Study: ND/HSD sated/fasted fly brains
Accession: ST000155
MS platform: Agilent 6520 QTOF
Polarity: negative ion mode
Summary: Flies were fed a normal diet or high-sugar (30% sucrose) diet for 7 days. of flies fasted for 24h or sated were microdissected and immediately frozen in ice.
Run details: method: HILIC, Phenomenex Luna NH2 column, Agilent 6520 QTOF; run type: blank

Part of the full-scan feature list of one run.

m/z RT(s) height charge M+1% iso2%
287.910 1822 8.6e2 - - -
253.018 1823 1.1e3 - - -
553.818 1824 7.3e2 - - -
760.767 1825 7.0e2 - - -
311.904 1826 1.1e3 - - -
275.104 1826 5.7e2 - - -
214.913 1827 1.3e3 - - -
655.791 1827 6.0e2 - - -
174.060 1828 7.4e2 - - -
364.891 1828 6.9e2 - - -
596.809 1829 8.4e2 - - -
353.861 1829 5.9e2 - - -
330.913 1830 1.2e3 - - -
253.022 1831 1.1e3 - - -
417.075 1832 8.7e2 - - -
227.201 1832 6.7e2 - - -
554.818 1832 6.3e2 - - -
176.931 1832 6.3e2 - - -
994.029 1832 5.8e2 - - -
356.851 1833 7.2e2 - - -
379.912 1833 6.8e2 - - -
196.906 1834 9.9e2 - - -
209.071 1835 7.5e2 - - -
134.973 1835 6.9e2 - - -
606.001 1835 6.8e2 - - -
120.039 1836 9.8e2 - - -
330.917 1836 8.8e2 - - -
297.030 1836 5.8e2 - - -
317.888 1836 5.5e2 - - -
272.882 1837 8.3e2 - - -
426.081 1837 5.6e2 - - -
502.841 1838 6.5e2 - - -
275.109 1838 5.6e2 - - -
330.980 1839 7.6e2 - - -
332.910 1839 6.7e2 - - -
353.857 1840 6.6e2 - - -
314.903 1841 9.1e2 - - -
313.906 1841 5.6e2 - - -
494.943 1842 6.3e2 - - -
605.995 1842 5.7e2 - - -
994.029 1842 5.6e2 - - -
1016.987 1844 6.1e2 - - -
621.827 1844 5.4e2 - - -
345.013 1845 6.3e2 - - -
374.853 1846 7.8e2 - - -
174.058 1846 7.2e2 - - -
655.793 1846 6.3e2 - - -
700.795 1846 5.4e2 - - -
194.932 1847 1.3e3 - - -
313.907 1847 6.6e2 - - -
416.870 1848 1.0e3 - - -
235.182 1850 8.7e2 - - -
596.822 1850 8.1e2 - - -
330.991 1850 6.6e2 - - -
448.987 1851 6.7e2 - - -
413.822 1852 9.0e2 - - -
1042.050 1852 6.2e2 - - -
256.235 1852 5.5e2 - - -
233.045 1853 1.1e3 - - -
249.020 1853 1.1e3 - - -
247.051 1853 9.2e2 - - -
612.785 1853 8.6e2 - - -
195.033 1853 6.2e2 - - -
271.084 1853 5.6e2 - - -
881.024 1854 5.9e2 - - -
617.165 1854 5.4e2 - - -
314.900 1855 9.5e2 - - -
442.870 1856 7.8e2 - - -
657.793 1856 6.5e2 - - -
332.914 1856 6.4e2 - - -
177.042 1857 1.3e3 - - -
138.019 1857 6.1e2 - - -
297.026 1857 5.8e2 - - -
499.843 1858 1.0e3 - - -
150.936 1858 9.9e2 - - -
253.020 1859 1.2e3 - - -
311.906 1859 1.1e3 - - -
209.934 1859 7.9e2 - - -
364.890 1859 7.2e2 - - -
196.997 1859 6.0e2 - - -
205.161 1859 5.8e2 - - -
98.952 1860 6.0e2 - - -
381.902 1860 5.7e2 - - -
173.076 1861 7.8e2 - - -
198.955 1861 7.1e2 - - -
538.945 1861 6.6e2 - - -
260.918 1862 1.1e3 - - -
275.103 1862 8.2e2 - - -
137.937 1862 8.1e2 - - -
330.911 1862 7.9e2 - - -
794.013 1862 5.7e2 - - -
356.847 1863 6.2e2 - - -
426.082 1863 6.2e2 - - -
249.020 1864 1.1e3 - - -
413.875 1864 9.9e2 - - -
293.892 1864 9.8e2 - - -
212.912 1864 7.4e2 - - -
807.992 1864 7.3e2 - - -
502.842 1864 6.5e2 - - -
379.911 1864 6.4e2 - - -
254.905 1864 6.2e2 - - -
155.062 1864 5.8e2 - - -
141.016 1864 5.4e2 - - -
272.878 1866 8.5e2 - - -
312.983 1866 8.0e2 - - -
658.795 1866 6.1e2 - - -
319.886 1866 5.6e2 - - -
209.069 1867 9.0e2 - - -
637.785 1867 6.6e2 - - -
339.899 1867 6.3e2 - - -
639.782 1867 5.8e2 - - -
259.922 1868 1.2e3 - - -
413.860 1868 1.2e3 - - -
115.077 1868 1.1e3 - - -
416.874 1869 9.3e2 - - -
196.904 1869 8.7e2 - - -
374.856 1869 8.1e2 - - -
287.911 1869 7.9e2 - - -
195.034 1869 7.7e2 - - -
286.099 1869 5.5e2 - - -
371.869 1869 5.4e2 - - -
358.878 1870 8.7e2 - - -
640.780 1870 5.8e2 - - -
855.978 1870 5.7e2 - - -
379.905 1871 6.6e2 - - -
354.855 1872 7.8e2 - - -
176.931 1872 7.6e2 - - -
490.806 1872 5.8e2 - - -
353.855 1873 5.7e2 - - -
199.170 1874 7.7e2 - - -
605.997 1874 6.4e2 - - -
430.834 1875 1.0e3 - - -
194.903 1875 7.1e2 - - -
374.851 1875 6.9e2 - - -
287.915 1875 6.8e2 - - -
196.994 1875 6.6e2 - - -
554.816 1875 5.8e2 - - -
193.056 1877 1.1e3 - - -
330.916 1877 9.7e2 - - -
478.838 1879 6.9e2 - - -
276.931 1879 6.2e2 - - -
807.996 1880 6.6e2 - - -
209.069 1881 7.3e2 - - -
212.916 1881 5.5e2 - - -
358.881 1882 7.7e2 - - -
455.837 1883 1.0e3 - - -
249.026 1883 1.0e3 - - -
152.930 1883 9.2e2 - - -
259.920 1884 9.4e2 - - -
275.105 1884 7.9e2 - - -
706.989 1884 7.2e2 - - -
155.061 1884 5.9e2 - - -
194.938 1885 1.3e3 - - -
413.871 1885 1.0e3 - - -
658.795 1885 6.3e2 - - -
655.788 1885 5.9e2 - - -
293.175 1886 6.4e2 - - -
233.043 1887 1.2e3 - - -
247.044 1888 9.8e2 - - -
235.182 1888 9.7e2 - - -
314.903 1888 8.3e2 - - -
448.986 1888 6.3e2 - - -
233.047 1889 8.7e2 - - -
177.039 1889 8.5e2 - - -
358.877 1889 8.1e2 - - -
312.981 1889 7.1e2 - - -
287.911 1889 6.7e2 - - -
339.899 1889 6.7e2 - - -
330.991 1889 6.3e2 - - -
596.822 1889 5.7e2 - - -
212.913 1890 6.7e2 - - -
807.991 1891 8.5e2 - - -
196.904 1891 7.9e2 - - -
374.854 1891 7.1e2 - - -
353.853 1891 5.4e2 - - -
150.937 1892 7.2e2 - - -
345.012 1892 5.9e2 - - -
214.911 1894 1.0e3 - - -
502.835 1894 6.5e2 - - -
553.817 1894 6.5e2 - - -
212.074 1894 5.5e2 - - -
490.799 1895 6.5e2 - - -
227.199 1895 6.3e2 - - -
275.108 1896 6.5e2 - - -
209.072 1896 6.3e2 - - -
364.888 1896 5.9e2 - - -
379.909 1897 6.3e2 - - -
760.766 1898 5.9e2 - - -
235.179 1899 9.0e2 - - -
374.855 1899 6.4e2 - - -
199.171 1899 6.3e2 - - -
536.806 1903 1.2e3 - - -
259.921 1903 1.2e3 - - -
958.972 1904 9.4e2 - - -
198.952 1904 5.5e2 - - -
416.869 1905 6.2e2 - - -
330.914 1906 7.3e2 - - -
1042.039 1906 6.6e2 - - -
434.097 1907 5.4e2 - - -
596.819 1908 6.4e2 - - -
249.020 1909 9.9e2 - - -
415.870 1909 9.8e2 - - -
399.864 1910 8.4e2 - - -
150.939 1910 6.7e2 - - -
129.093 1910 6.4e2 - - -
247.047 1911 8.6e2 - - -
294.887 1911 8.3e2 - - -
174.058 1911 5.8e2 - - -
477.837 1912 6.7e2 - - -
256.236 1913 5.7e2 - - -
358.882 1915 7.0e2 - - -
881.025 1915 6.0e2 - - -
969.001 1916 8.4e2 - - -
294.892 1916 6.9e2 - - -
196.904 1916 6.3e2 - - -
415.876 1917 8.4e2 - - -
364.890 1917 7.3e2 - - -
655.797 1918 5.4e2 - - -
199.171 1919 7.4e2 - - -
249.020 1920 1.0e3 - - -
313.910 1920 5.7e2 - - -
536.809 1922 9.8e2 - - -
233.044 1922 8.5e2 - - -
141.017 1922 6.5e2 - - -
1016.990 1922 6.1e2 - - -
195.032 1923 8.8e2 - - -
235.183 1923 7.6e2 - - -
416.869 1924 6.4e2 - - -
354.859 1924 5.7e2 - - -
399.859 1925 6.9e2 - - -
115.078 1926 7.8e2 - - -
345.011 1926 6.1e2 - - -
1010.026 1926 5.6e2 - - -
553.821 1926 5.5e2 - - -
138.937 1927 6.7e2 - - -
413.873 1928 1.0e3 - - -
209.071 1928 7.1e2 - - -
580.817 1928 6.3e2 - - -
416.876 1929 7.0e2 - - -
212.918 1929 6.7e2 - - -
577.820 1930 1.2e3 - - -
430.831 1931 7.4e2 - - -
379.908 1931 5.9e2 - - -
417.075 1932 8.1e2 - - -
434.097 1932 6.7e2 - - -
287.910 1932 6.6e2 - - -
168.963 1932 5.7e2 - - -
227.204 1932 5.5e2 - - -
374.851 1933 1.1e3 - - -
413.824 1933 1.0e3 - - -
415.874 1933 9.3e2 - - -
330.914 1933 7.7e2 - - -
261.056 1933 7.1e2 - - -
380.905 1936 1.2e3 - - -
209.934 1937 5.7e2 - - -
233.047 1938 1.0e3 - - -
276.930 1938 6.0e2 - - -
639.782 1938 5.9e2 - - -
1176.237 1938 5.5e2 - - -
194.936 1939 1.2e3 - - -
209.067 1939 9.8e2 - - -
379.913 1939 7.4e2 - - -
272.882 1939 6.2e2 - - -
339.896 1940 8.5e2 - - -
455.834 1941 1.0e3 - - -
416.871 1941 6.9e2 - - -
827.984 1941 5.8e2 - - -
477.840 1942 9.1e2 - - -
312.985 1942 8.3e2 - - -
364.893 1942 7.0e2 - - -
247.052 1943 1.2e3 - - -
173.077 1943 7.0e2 - - -
174.058 1943 5.7e2 - - -
415.874 1944 8.6e2 - - -
98.952 1944 7.2e2 - - -
339.901 1944 6.0e2 - - -
605.997 1944 5.7e2 - - -
287.911 1945 6.5e2 - - -
247.046 1946 1.2e3 - - -
968.999 1946 1.1e3 - - -
399.862 1946 7.2e2 - - -
807.986 1947 1.0e3 - - -
441.871 1947 8.5e2 - - -
150.939 1947 6.4e2 - - -
150.936 1948 1.0e3 - - -
233.046 1948 8.9e2 - - -
519.852 1949 1.0e3 - - -
538.944 1949 5.7e2 - - -
253.020 1950 1.2e3 - - -
430.834 1950 8.6e2 - - -
656.788 1951 7.6e2 - - -
364.891 1951 6.2e2 - - -
330.916 1952 8.1e2 - - -
314.903 1953 9.7e2 - - -
112.986 1953 6.0e2 - - -
807.993 1954 6.5e2 - - -
199.171 1954 6.3e2 - - -
356.847 1954 6.1e2 - - -
196.900 1955 6.9e2 - - -
214.913 1956 1.1e3 - - -
379.910 1956 6.6e2 - - -
439.876 1957 1.2e3 - - -
249.021 1957 1.1e3 - - -
129.092 1957 6.8e2 - - -
612.781 1958 5.9e2 - - -
275.108 1958 5.7e2 - - -
399.863 1959 6.6e2 - - -
272.880 1959 6.6e2 - - -
177.043 1961 9.8e2 - - -
358.882 1961 8.3e2 - - -
415.876 1962 8.8e2 - - -
233.042 1962 8.5e2 - - -
448.984 1962 7.7e2 - - -
520.845 1963 8.6e2 - - -
235.182 1963 8.5e2 - - -
121.031 1963 8.2e2 - - -
173.076 1963 6.5e2 - - -
138.941 1963 5.6e2 - - -
416.877 1963 5.4e2 - - -
209.070 1964 1.0e3 - - -
577.818 1964 9.9e2 - - -
94.981 1964 5.7e2 - - -
455.834 1965 8.2e2 - - -
196.905 1966 7.7e2 - - -
413.878 1966 7.4e2 - - -
356.992 1968 1.3e3 - - -
272.880 1968 6.1e2 - - -
234.921 1969 1.2e3 - - -
120.039 1970 7.6e2 - - -
283.266 1971 1.2e3 - - -
209.068 1972 9.0e2 - - -
455.839 1972 7.8e2 - - -
168.963 1972 5.7e2 - - -
297.029 1972 5.7e2 - - -
442.869 1973 6.2e2 - - -
579.812 1974 9.9e2 - - -
605.999 1974 6.5e2 - - -
374.850 1975 5.7e2 - - -
358.879 1976 7.1e2 - - -
417.074 1976 7.0e2 - - -
311.903 1977 7.9e2 - - -
345.007 1977 7.1e2 - - -
448.988 1978 6.6e2 - - -
138.936 1978 5.9e2 - - -
994.029 1978 5.5e2 - - -
413.822 1980 6.4e2 - - -
212.914 1981 8.0e2 - - -
314.906 1981 7.4e2 - - -
235.185 1981 5.7e2 - - -
141.018 1981 5.6e2 - - -
330.916 1982 8.7e2 - - -
727.989 1982 6.7e2 - - -
209.932 1982 5.8e2 - - -
212.075 1983 5.5e2 - - -
233.047 1984 8.4e2 - - -
1031.980 1984 7.9e2 - - -
137.936 1984 6.3e2 - - -
121.033 1984 6.1e2 - - -
339.897 1984 5.6e2 - - -
247.050 1985 1.3e3 - - -
430.830 1986 7.1e2 - - -
477.838 1987 7.9e2 - - -
177.043 1988 1.2e3 - - -
260.919 1988 8.5e2 - - -
150.935 1988 7.4e2 - - -
455.833 1989 9.8e2 - - -
794.008 1989 6.8e2 - - -
256.237 1990 6.8e2 - - -
354.854 1990 6.3e2 - - -
165.021 1990 5.8e2 - - -
287.913 1991 6.3e2 - - -
120.037 1992 9.1e2 - - -
311.908 1993 6.7e2 - - -
416.873 1994 8.5e2 - - -
227.199 1994 5.8e2 - - -
260.917 1995 7.8e2 - - -
706.993 1995 7.5e2 - - -
293.174 1995 5.8e2 - - -
318.888 1996 1.2e3 - - -
150.939 1996 7.3e2 - - -
455.840 1996 6.6e2 - - -
355.998 1996 5.9e2 - - -
194.933 1997 1.2e3 - - -
247.046 1997 1.1e3 - - -
235.179 1997 7.4e2 - - -
196.903 1997 6.5e2 - - -
969.007 1998 7.1e2 - - -
284.267 1998 5.9e2 - - -
1030.013 1999 1.3e3 - - -
552.819 1999 9.7e2 - - -
212.916 1999 6.8e2 - - -
168.962 1999 6.6e2 - - -
114.926 2000 9.4e2 - - -
194.902 2000 7.3e2 - - -
173.076 2000 5.9e2 - - -
150.935 2001 8.1e2 - - -
297.028 2003 5.5e2 - - -
281.246 2004 7.8e2 - - -
260.920 2004 6.9e2 - - -
176.929 2004 6.8e2 - - -
